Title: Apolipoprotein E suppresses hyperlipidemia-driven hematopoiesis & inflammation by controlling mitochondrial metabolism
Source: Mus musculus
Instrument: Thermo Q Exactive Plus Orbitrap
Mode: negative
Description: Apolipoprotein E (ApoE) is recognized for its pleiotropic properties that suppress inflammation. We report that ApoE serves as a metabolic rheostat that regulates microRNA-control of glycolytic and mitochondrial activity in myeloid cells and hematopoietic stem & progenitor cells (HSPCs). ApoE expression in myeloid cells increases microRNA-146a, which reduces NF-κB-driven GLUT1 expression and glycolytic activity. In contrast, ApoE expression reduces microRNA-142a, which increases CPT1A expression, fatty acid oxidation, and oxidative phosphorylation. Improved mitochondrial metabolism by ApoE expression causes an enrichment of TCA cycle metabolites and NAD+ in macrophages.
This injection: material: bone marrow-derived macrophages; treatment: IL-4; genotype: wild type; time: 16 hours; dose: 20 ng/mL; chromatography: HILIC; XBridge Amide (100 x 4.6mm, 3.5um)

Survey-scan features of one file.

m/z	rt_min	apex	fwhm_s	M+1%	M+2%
297.9147	8.73	3.7e5	15	-	-
648.8777	8.73	3.5e5	10	-	-
589.8499	8.73	3.2e5	11	-	-
776.8693	8.73	3.0e5	10	-	-
458.8884	8.73	3.0e5	15	-	-
207.9689	8.73	2.9e5	18	-	-
556.8669	8.73	2.7e5	13	-	-
744.8570	8.73	2.6e5	10	-	-
809.8520	8.73	2.5e5	11	-	-
332.8963	8.73	2.3e5	12	-	-
421.9347	8.73	1.9e5	8	-	-
687.8309	8.73	1.9e5	11	-	-
460.8858	8.73	1.7e5	15	-	-
622.8350	8.73	1.6e5	10	-	-
689.8277	8.73	1.5e5	10	-	-
558.8635	8.73	1.4e5	10	-	-
746.8571	8.73	1.4e5	8	-	-
156.5876	8.73	1.4e5	16	-	-
397.8895	8.73	1.4e5	10	-	-
778.8678	8.73	1.3e5	8	-	-
225.9785	8.73	1.2e5	13	-	-
617.8922	8.73	1.2e5	8	-	-
271.8728	8.73	1.2e5	10	-	-
106.9805	8.73	1.2e5	11	-	-
403.9236	8.73	1.0e5	13	-	-
240.9923	8.73	9.3e4	12	-	-
133.0037	8.73	7.3e4	10	-	-
157.4014	8.73	6.8e4	15	-	-
156.9370	8.76	7.4e5	11	-	-
157.0016	8.76	4.8e5	18	-	-
127.0065	8.76	3.4e5	18	-	-
713.8725	8.76	3.3e5	10	-	-
680.8896	8.76	2.5e5	11	-	-
221.9733	8.76	2.4e5	13	-	-
221.9941	8.76	2.4e5	15	49	-
454.9188	8.76	2.0e5	11	-	-
591.8476	8.76	1.9e5	11	-	-
519.9116	8.76	1.8e5	10	-	-
811.8506	8.76	1.7e5	11	-	-
158.9823	8.76	1.6e5	12	-	-
185.9812	8.76	1.6e5	13	-	-
532.9247	8.76	1.5e5	18	-	-
224.9593	8.76	1.5e5	7	-	-
156.0792	8.76	1.4e5	13	-	-
157.9105	8.76	1.2e5	13	-	-
656.8424	8.76	1.2e5	10	-	-
258.9641	8.76	9.4e4	11	-	-
206.8792	8.76	9.3e4	10	-	-
120.9281	8.76	8.5e4	11	-	-
156.9189	8.79	6.4e5	18	-	-
123.9922	8.79	4.4e5	15	-	-
97.9770	8.79	1.9e5	16	-	-
139.9759	8.79	1.3e5	18	-	-
323.9900	8.82	8.5e5	10	-	-
421.9676	8.82	6.0e5	8	-	-
123.8652	8.82	5.3e5	18	-	-
582.9082	8.82	4.9e5	13	-	-
320.9657	8.82	4.3e5	16	-	-
212.0334	8.82	3.7e5	15	-	-
221.0820	8.82	3.3e5	13	-	-
362.9083	8.82	2.7e5	13	-	-
584.9386	8.82	2.5e5	7	-	-
221.9959	8.82	2.5e5	8	47	-
549.9230	8.82	1.8e5	11	-	-
325.9876	8.82	1.7e5	8	-	-
518.9176	8.82	1.7e5	11	-	-
519.9442	8.82	1.7e5	8	-	-
743.8838	8.82	1.7e5	10	-	-
201.9352	8.82	1.5e5	20	-	-
244.0231	8.82	1.4e5	8	-	-
654.8441	8.82	1.3e5	11	-	-
82.0302	8.82	1.2e5	35	-	-
202.0264	8.82	1.2e5	7	-	-
647.9037	8.82	1.2e5	15	-	-
281.9969	8.82	1.2e5	18	-	-
745.8834	8.82	1.1e5	8	-	-
221.8608	8.82	9.7e4	13	-	-
123.3675	8.82	9.6e4	8	-	-
81.9532	8.82	7.8e4	8	-	-
221.6386	8.82	7.1e4	11	-	-
139.0514	8.82	6.9e4	40	-	-
123.9566	8.84	9.7e5	11	22	-
123.9696	8.84	9.3e5	16	-	-
146.0460	8.84	8.6e5	15	-	-
201.9683	8.84	8.4e5	8	-	-
124.0600	8.84	8.0e5	16	-	-
388.9837	8.84	6.1e5	8	-	-
124.0148	8.84	4.5e5	18	-	-
547.9255	8.84	4.4e5	13	-	-
486.9604	8.84	4.3e5	7	-	-
386.9527	8.84	4.0e5	13	-	-
453.9771	8.84	3.3e5	7	-	-
164.0123	8.84	2.8e5	11	-	-
645.9055	8.84	2.7e5	11	-	-
203.9652	8.84	2.5e5	8	-	-
133.0524	8.84	2.5e5	15	-	-
451.9462	8.84	2.3e5	8	-	-
157.1235	8.84	2.1e5	53	-	-
612.9225	8.84	1.9e5	8	-	-
124.0254	8.84	1.9e5	13	-	-
277.0272	8.84	1.3e5	7	-	-
124.6531	8.84	1.3e5	11	-	-
339.0709	8.84	9.0e4	10	-	-
449.9492	8.87	1.1e6	8	-	-
201.1135	8.87	7.4e5	8	-	-
411.9934	8.87	3.5e5	7	-	-
295.0343	8.87	3.1e5	7	-	-
124.2916	8.87	3.0e5	10	-	-
129.0325	8.87	2.8e5	10	-	-
337.0547	8.87	2.5e5	10	-	-
68.0142	8.87	2.1e5	56	-	-
224.9853	8.87	1.6e5	8	-	-
106.9809	8.87	1.4e5	8	-	-
105.0459	8.87	1.0e5	30	-	-
306.0869	8.90	1.3e6	8	-	-
308.0991	8.90	1.3e6	7	-	-
123.8628	8.90	1.2e6	11	-	-
401.9653	8.90	1.2e6	5	-	-
368.9817	8.90	9.6e5	5	-	-
124.0177	8.90	3.6e5	8	-	-
128.1864	8.90	3.1e5	8	-	-
124.0404	8.90	2.8e5	47	-	-
338.9700	8.90	2.5e5	5	-	-
193.0509	8.90	2.2e5	10	-	-
127.8837	8.90	2.1e5	8	-	-
123.7237	8.90	1.8e5	16	-	-
292.0418	8.93	1.2e6	5	-	-
418.9750	8.93	1.0e6	7	-	-
296.9531	8.93	8.8e5	7	-	-
185.9942	8.93	7.7e5	7	-	-
124.0440	8.93	6.0e5	21	-	-
267.0907	8.93	3.8e5	10	-	-
214.9496	8.93	2.8e5	5	-	-
187.9910	8.93	2.0e5	8	-	-
217.0487	8.95	1.1e6	13	-	-
94.9251	8.95	1.1e6	7	-	-
283.2645	8.95	8.9e5	68	-	-
374.0454	8.95	6.6e5	7	-	-
378.9567	8.95	6.2e5	7	-	-
345.9729	8.95	5.6e5	7	-	-
263.9694	8.95	5.4e5	7	-	-
323.0966	8.95	4.9e5	10	-	-
196.0594	8.95	4.6e5	8	-	-
219.0458	8.95	4.2e5	10	-	-
299.0065	8.95	4.0e5	8	-	-
460.9595	8.95	3.4e5	7	-	-
298.9504	8.95	3.0e5	7	-	-
96.9221	8.95	2.3e5	10	-	-
253.0931	8.95	2.3e5	13	-	-
180.0881	8.95	2.2e5	16	-	-
616.0294	8.98	1.3e6	7	-	-
140.9975	8.98	1.1e6	8	-	-
698.0340	8.98	8.9e5	7	-	-
731.0167	8.98	8.7e5	10	-	-
780.0387	8.98	6.2e5	5	-	-
198.0751	8.98	5.9e5	23	-	-
338.9377	8.98	4.1e5	13	-	-
256.9345	8.98	3.6e5	8	-	-
143.9918	8.98	3.4e5	16	-	-
258.9313	8.98	2.3e5	8	-	-
141.0076	9.01	1.2e6	13	-	-
209.0045	9.01	1.1e6	42	-	-
141.0057	9.01	8.1e5	16	-	-
212.0905	9.01	5.3e5	18	-	-
322.0842	9.01	5.0e5	20	-	-
420.9410	9.01	4.2e5	8	-	-
283.0288	9.01	3.5e5	23	-	-
116.9769	9.01	3.2e5	8	-	-
105.0193	9.01	2.9e5	11	-	-
381.0098	9.01	2.7e5	21	-	-
365.0324	9.01	2.3e5	8	-	-
102.9569	9.01	2.1e5	8	-	-
502.9433	9.01	2.1e5	10	-	-
120.0167	9.01	1.6e5	29	-	-
504.9413	9.01	1.2e5	10	-	-
131.0351	9.04	8.0e5	20	-	-
773.0038	9.04	5.7e5	16	-	-
143.0235	9.04	4.7e5	52	-	-
207.0665	9.04	3.5e5	10	-	-
662.0176	9.04	2.2e5	16	-	-
463.0128	9.04	1.9e5	15	-	-
92.0257	9.04	1.5e5	16	-	-
403.0840	9.06	8.7e5	18	-	-
261.0594	9.06	8.0e5	18	-	-
82.0034	9.06	5.2e5	26	-	-
692.9969	9.06	5.0e5	24	-	-
305.1695	9.06	3.6e5	8	-	-
387.2349	9.06	2.1e5	7	-	-
343.0633	9.06	1.6e5	15	-	-
690.9991	9.09	1.2e6	26	-	-
223.0085	9.09	1.0e6	13	-	-
455.0145	9.09	7.5e5	46	-	-
253.0310	9.09	5.3e5	21	-	-
619.0237	9.09	4.3e5	37	-	-
417.0376	9.09	3.7e5	18	-	-
140.9932	9.09	3.0e5	16	-	-
61.3398	9.09	1.9e5	16	-	-
499.0400	9.09	1.8e5	33	-	-
292.0115	9.09	1.3e5	16	-	-
140.9977	9.12	1.2e6	18	-	-
